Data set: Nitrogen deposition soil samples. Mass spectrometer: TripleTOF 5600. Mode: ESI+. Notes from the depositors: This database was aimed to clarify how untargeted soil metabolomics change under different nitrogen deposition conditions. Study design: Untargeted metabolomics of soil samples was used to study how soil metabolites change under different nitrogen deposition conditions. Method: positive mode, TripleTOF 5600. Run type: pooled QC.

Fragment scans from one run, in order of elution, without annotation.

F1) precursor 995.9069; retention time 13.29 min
mz: 384.327,401.354,414.371,414.390,431.397,431.413,667.591,695.644,977.892,995.917
height: 0.11,0.17,0.12,0.05,0.10,0.06,0.07,1.00,0.12,0.70

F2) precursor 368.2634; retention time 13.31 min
mz: 46.071,60.083,99.044,101.058,105.072,368.265
height: 0.06,0.07,0.05,0.52,0.19,1.00

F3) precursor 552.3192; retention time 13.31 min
mz: 105.070,107.049,121.064,133.065,145.065,147.080,159.080,163.075,177.091,189.092,193.086,223.131,239.107,251.106,269.119,295.130,325.142,475.215
height: 0.12,0.32,0.17,0.60,0.33,0.27,0.13,1.00,0.12,0.15,0.15,0.13,0.16,0.12,0.15,0.12,0.21,0.12

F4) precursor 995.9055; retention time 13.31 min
mz: 355.296,384.326,401.354,414.373,431.405,667.612,695.637,695.674,977.902,995.915
height: 0.05,0.15,0.15,0.13,0.09,0.12,1.00,0.51,0.18,0.44

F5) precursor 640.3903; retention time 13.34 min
mz: 46.067,100.111,107.051,111.114,133.060,163.073,194.112,358.305,359.312,385.336,395.174,446.298,542.473,542.495,622.401,622.492,622.620,640.398
height: 0.03,0.03,0.03,0.06,0.09,0.07,0.03,0.06,0.26,0.06,0.03,0.05,0.08,0.22,0.16,0.07,0.51,1.00

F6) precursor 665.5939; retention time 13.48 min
mz: 100.112,364.361,366.377,381.384,383.396,384.325,401.347,647.643
height: 0.05,0.06,0.06,0.16,0.20,0.05,0.06,1.00

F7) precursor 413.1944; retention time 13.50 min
mz: 82.949,83.087,100.113,101.118,171.008,301.139,413.194
height: 0.04,0.02,0.09,0.01,0.04,0.06,1.00

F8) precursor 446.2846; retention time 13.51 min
mz: 46.067,60.084,74.096,133.061,446.284
height: 0.02,0.29,0.49,0.11,1.00

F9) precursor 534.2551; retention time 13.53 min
mz: 60.083,155.069,173.082,217.106,517.223,517.251
height: 0.54,0.26,0.90,0.13,1.00,0.08

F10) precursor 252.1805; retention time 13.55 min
mz: 45.036,55.057,57.072,73.030,89.061,101.094,133.085,145.124,151.101,207.159,207.178
height: 0.32,0.07,0.10,1.00,0.31,0.14,0.15,0.04,0.07,0.20,0.04

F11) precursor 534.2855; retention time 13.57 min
mz: 60.083,73.034,111.044,144.141,155.072,173.081,345.157,517.201,517.224,517.256
height: 0.44,0.06,0.07,0.04,0.27,0.70,0.04,0.08,1.00,0.10

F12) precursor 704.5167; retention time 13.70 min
mz: 384.319,385.330,386.333,387.340,388.348,401.352,402.355,403.358,404.364,641.582,666.593,668.601,669.616,686.621,687.626,704.512
height: 0.07,0.25,0.24,0.22,0.11,0.06,0.16,0.15,0.10,0.04,0.09,1.00,0.74,0.13,0.25,0.09

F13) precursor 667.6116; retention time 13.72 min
mz: 105.070,365.368,366.362,367.373,382.384,383.396,384.331,384.405,385.326,386.342,401.351,403.364,649.649,667.613
height: 0.06,0.05,0.04,0.05,0.10,0.09,0.15,0.09,0.04,0.27,0.11,0.10,1.00,0.57

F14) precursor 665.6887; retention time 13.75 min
mz: 100.112,364.357,366.370,381.384,383.399,384.327,647.640
height: 0.06,0.05,0.06,0.22,0.22,0.05,1.00

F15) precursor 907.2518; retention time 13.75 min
mz: 147.065,195.036,221.082,281.042,281.060,282.059,342.033,355.071,356.077,366.370,383.397,429.092,430.093,647.621,723.622,724.581,890.430,907.262
height: 0.09,0.26,0.08,0.08,0.10,0.08,0.23,0.23,0.25,0.22,0.18,0.42,0.29,0.08,0.25,0.08,0.14,1.00

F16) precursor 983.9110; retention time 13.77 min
mz: 384.326,401.356,665.598,683.607,965.865
height: 0.17,0.20,1.00,0.11,0.18

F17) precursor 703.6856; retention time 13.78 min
mz: 105.070,356.303,384.326,385.329,386.338,387.345,401.352,402.356,403.363,404.373,640.583,667.603,668.615,685.615,686.627
height: 0.04,0.04,0.20,0.40,0.34,0.24,0.12,0.25,0.18,0.09,0.06,1.00,0.99,0.18,0.32

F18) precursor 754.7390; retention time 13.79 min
mz: 74.098,364.357,381.385,645.627,663.624,663.654,673.672,681.654,754.737
height: 0.05,0.09,0.24,1.00,0.13,0.16,0.06,0.94,0.13

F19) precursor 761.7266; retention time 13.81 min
mz: 384.326,385.330,401.352,402.354,665.600,666.599,684.612,702.622
height: 0.17,0.20,0.14,0.20,0.07,1.00,0.21,0.54

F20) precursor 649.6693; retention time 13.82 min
mz: 100.113,366.370,383.398,395.185,455.266,632.426,647.596,649.661
height: 0.05,0.15,0.40,0.05,0.02,0.05,0.02,1.00

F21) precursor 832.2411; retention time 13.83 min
mz: 147.067,244.085,281.051,341.010,355.071,415.030,429.083,503.122,577.122,832.247
height: 0.06,0.06,0.26,0.14,0.78,0.06,0.13,0.09,0.07,1.00

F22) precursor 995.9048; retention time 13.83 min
mz: 384.329,401.347,401.365,665.599,683.581,683.630,695.619,695.662,977.882,995.897
height: 0.19,0.19,0.08,1.00,0.06,0.10,0.14,0.10,0.20,0.72

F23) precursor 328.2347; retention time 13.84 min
mz: 45.038,45.044,73.030,77.038,80.972,89.060,94.066,95.052,98.985,121.027,133.084,133.093,133.106,169.059,177.108,177.116,283.167,283.182
height: 0.36,0.06,0.59,0.07,0.11,1.00,0.04,0.04,0.58,0.05,0.53,0.10,0.19,0.16,0.17,0.22,0.95,0.56

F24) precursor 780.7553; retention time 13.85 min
mz: 335.135,381.379,395.169,409.194,645.598,645.627,663.648,681.654,682.648,723.569,723.608
height: 0.11,0.13,0.04,0.06,0.07,1.00,0.45,0.96,0.10,0.08,0.28

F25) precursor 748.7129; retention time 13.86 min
mz: 384.324,385.327,386.336,401.354,402.354,403.358,665.602,666.598,667.601,669.638,685.618,703.623
height: 0.11,0.21,0.15,0.08,0.14,0.13,0.08,0.11,1.00,0.04,0.17,0.56

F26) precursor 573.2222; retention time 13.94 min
mz: 89.060,133.086,178.112,195.042,335.127,515.201,573.220
height: 0.07,0.04,0.03,0.02,0.02,0.03,1.00

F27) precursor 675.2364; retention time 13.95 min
mz: 89.060,105.069,335.121,358.296,358.315,359.311,375.361,376.323,384.322,385.322,395.182,402.351,539.206,640.586,640.617,658.582,658.612,675.234
height: 0.04,0.03,0.05,0.09,0.10,0.08,0.10,0.03,0.11,0.19,0.04,0.09,0.06,0.64,0.03,0.13,0.09,1.00

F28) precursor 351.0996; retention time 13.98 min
mz: 143.086,351.104
height: 0.03,1.00

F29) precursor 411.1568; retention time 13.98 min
mz: 80.954,217.021,353.135,353.146,411.163
height: 0.04,0.10,0.18,0.03,1.00

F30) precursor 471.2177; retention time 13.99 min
mz: 80.053,81.055,87.044,227.090,335.123,413.183,413.198,413.256,413.276,454.343,471.212
height: 0.09,0.05,0.05,0.05,0.50,0.09,0.02,0.04,0.04,0.07,1.00

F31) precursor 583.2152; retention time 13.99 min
mz: 73.064,101.056,122.093,123.942,145.064,158.964,190.094,195.035,371.057,395.197,413.199,414.191,498.186,498.209,515.196,515.213,583.213
height: 0.01,0.02,0.01,0.01,0.01,0.01,0.01,0.05,0.01,0.02,0.07,0.02,0.04,0.04,0.10,0.11,1.00

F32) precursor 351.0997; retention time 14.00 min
mz: 83.086,254.866,351.099
height: 0.01,0.04,1.00

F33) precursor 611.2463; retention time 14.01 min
mz: 73.049,147.064,148.065,221.082,222.087,266.028,267.001,268.002,281.052,282.053,355.067,356.072,395.189,400.979,401.984,416.051,578.142,611.240
height: 0.18,0.11,0.05,0.22,0.11,0.05,0.24,0.27,0.24,0.30,0.70,0.96,0.04,0.06,0.26,0.04,0.05,1.00

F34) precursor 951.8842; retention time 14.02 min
mz: 384.322,386.342,401.342,401.992,403.364,403.379,667.607,667.634,951.891
height: 0.35,0.29,0.14,0.06,0.14,0.07,1.00,0.25,0.64

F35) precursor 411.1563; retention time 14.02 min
mz: 80.051,89.060,217.017,411.156
height: 0.03,0.01,0.08,1.00

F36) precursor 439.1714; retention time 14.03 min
mz: 80.050,91.055,94.067,107.052,107.972,133.065,134.068,276.232,318.288,353.139,354.151,360.328,371.144,439.173
height: 0.31,0.06,0.01,0.03,0.03,0.07,0.07,0.27,0.24,0.09,0.09,0.29,0.09,1.00

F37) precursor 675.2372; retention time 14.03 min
mz: 358.312,359.310,359.335,640.546,640.570,640.602,658.578,675.238
height: 0.09,0.06,0.06,0.06,0.10,0.59,0.16,1.00

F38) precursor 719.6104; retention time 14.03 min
mz: 384.326,385.331,401.353,402.356,666.598,684.609,702.619,719.612
height: 0.15,0.20,0.10,0.18,1.00,0.20,0.41,0.33

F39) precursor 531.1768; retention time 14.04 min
mz: 195.035,395.182,463.175,531.176
height: 0.06,0.35,0.04,1.00

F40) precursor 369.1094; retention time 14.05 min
mz: 96.920,101.060,327.070,369.105
height: 0.31,0.47,0.56,1.00

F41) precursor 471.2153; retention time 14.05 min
mz: 45.039,71.086,80.052,81.054,89.059,98.922,133.085,227.085,267.111,335.117,335.136,413.179,413.213,471.212
height: 0.02,0.01,0.11,0.03,0.02,0.04,0.03,0.02,0.04,0.05,0.03,0.14,0.06,1.00

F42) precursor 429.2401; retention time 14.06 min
mz: 80.950,98.919,134.065,136.112,195.034,371.145,429.235
height: 0.06,0.02,0.21,0.05,0.17,0.08,1.00

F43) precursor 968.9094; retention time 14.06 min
mz: 384.327,386.340,401.351,403.369,665.606,666.600,667.610,668.618,950.879,951.876,968.908
height: 0.12,0.15,0.15,0.11,0.05,0.09,1.00,0.14,0.05,0.72,0.14

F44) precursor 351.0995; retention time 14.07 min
mz: 101.059,117.104,123.943,133.065,254.859,351.100
height: 0.07,0.08,0.02,0.10,0.09,1.00

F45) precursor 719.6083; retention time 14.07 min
mz: 384.326,385.329,401.354,402.356,666.601,684.611,702.620,719.606
height: 0.18,0.26,0.11,0.21,1.00,0.23,0.56,0.55

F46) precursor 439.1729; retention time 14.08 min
mz: 80.049,121.065,133.059,134.066,181.082,276.227,318.269,354.140,360.321,371.143,439.175
height: 0.10,0.02,0.08,0.03,0.04,0.19,0.08,0.11,0.08,0.06,1.00

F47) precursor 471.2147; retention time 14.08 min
mz: 80.047,81.051,85.103,100.112,117.091,335.128,353.126,366.292,413.176,413.197,413.258,471.222
height: 0.02,0.03,0.05,0.02,0.03,0.36,0.02,0.02,0.04,0.12,0.11,1.00

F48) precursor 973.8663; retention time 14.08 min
mz: 689.606,739.545,739.586,739.629,973.869
height: 0.05,0.06,0.27,0.02,1.00

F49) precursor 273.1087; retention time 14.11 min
mz: 146.914
height: 1.00

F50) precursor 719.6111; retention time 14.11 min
mz: 384.326,385.329,401.349,402.355,666.600,684.609,702.621,719.608
height: 0.19,0.24,0.09,0.20,1.00,0.21,0.49,0.41

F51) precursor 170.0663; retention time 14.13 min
mz: 66.021,68.983,86.993,110.009
height: 0.11,1.00,0.30,0.15

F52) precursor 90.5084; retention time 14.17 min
mz: 41.030,49.988,56.966,57.936,83.938
height: 0.05,0.06,0.06,1.00,0.13

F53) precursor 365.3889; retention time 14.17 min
mz: 84.960,96.927,140.916,144.913,156.888,158.925,170.925,214.917,215.918,231.914,240.837,275.792,291.792,320.226,344.874
height: 0.29,0.04,0.64,0.14,0.05,0.12,0.34,1.00,0.10,0.04,0.09,0.05,0.10,0.11,0.30

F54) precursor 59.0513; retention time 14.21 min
mz: 42.014,43.020,44.027,59.049
height: 0.19,1.00,0.08,0.19

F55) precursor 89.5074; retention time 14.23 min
mz: 55.936,71.931,72.938,81.938
height: 0.32,0.05,0.14,1.00

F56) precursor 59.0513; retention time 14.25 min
mz: 41.042,42.016,43.021,44.031,59.055
height: 0.10,0.07,1.00,0.07,0.13

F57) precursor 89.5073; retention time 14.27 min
mz: 55.937,72.939,81.939
height: 0.28,0.10,1.00

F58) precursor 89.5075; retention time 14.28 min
mz: 55.937,72.937,81.938
height: 0.35,0.12,1.00

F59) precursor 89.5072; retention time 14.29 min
mz: 55.936,71.931,72.938,81.939
height: 0.25,0.05,0.09,1.00

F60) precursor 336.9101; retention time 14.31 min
mz: 56.943,84.958,143.859,149.023,162.844,172.861,174.864,186.882,192.844,201.860,217.852,217.867,218.867,230.910,234.860,236.834,260.870,277.917
height: 0.11,0.28,0.10,0.11,0.41,0.85,0.11,0.22,0.52,0.16,0.43,0.15,0.43,0.13,0.22,1.00,0.19,0.39

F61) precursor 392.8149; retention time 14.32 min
mz: 127.884,128.897,156.892,170.868,202.891,212.830,230.877,231.806,231.909,232.815,244.817,258.828,260.811,302.819,303.828,311.159,347.826,392.819
height: 0.09,0.17,0.32,0.10,0.08,0.11,0.11,0.08,0.08,0.34,0.09,1.00,0.12,0.48,0.06,0.23,0.07,0.40

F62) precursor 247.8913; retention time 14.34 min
mz: 56.944,56.963,72.937,74.953,84.958,100.927,100.934,118.941,127.888,128.893,144.864,144.870,144.915,156.884,160.949,188.905,188.986,201.886
height: 0.04,0.04,0.15,0.15,1.00,0.17,0.17,0.22,1.00,0.13,0.34,0.34,0.07,0.07,0.22,0.24,0.55,0.40

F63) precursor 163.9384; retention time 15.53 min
mz: 53.042,55.936,55.957,56.946,71.931,71.952,72.936,77.040,78.039,78.045,89.940,100.931,101.950,107.074
height: 0.09,0.42,0.13,0.48,0.29,0.31,1.00,0.19,0.08,0.11,0.24,0.43,0.67,0.18
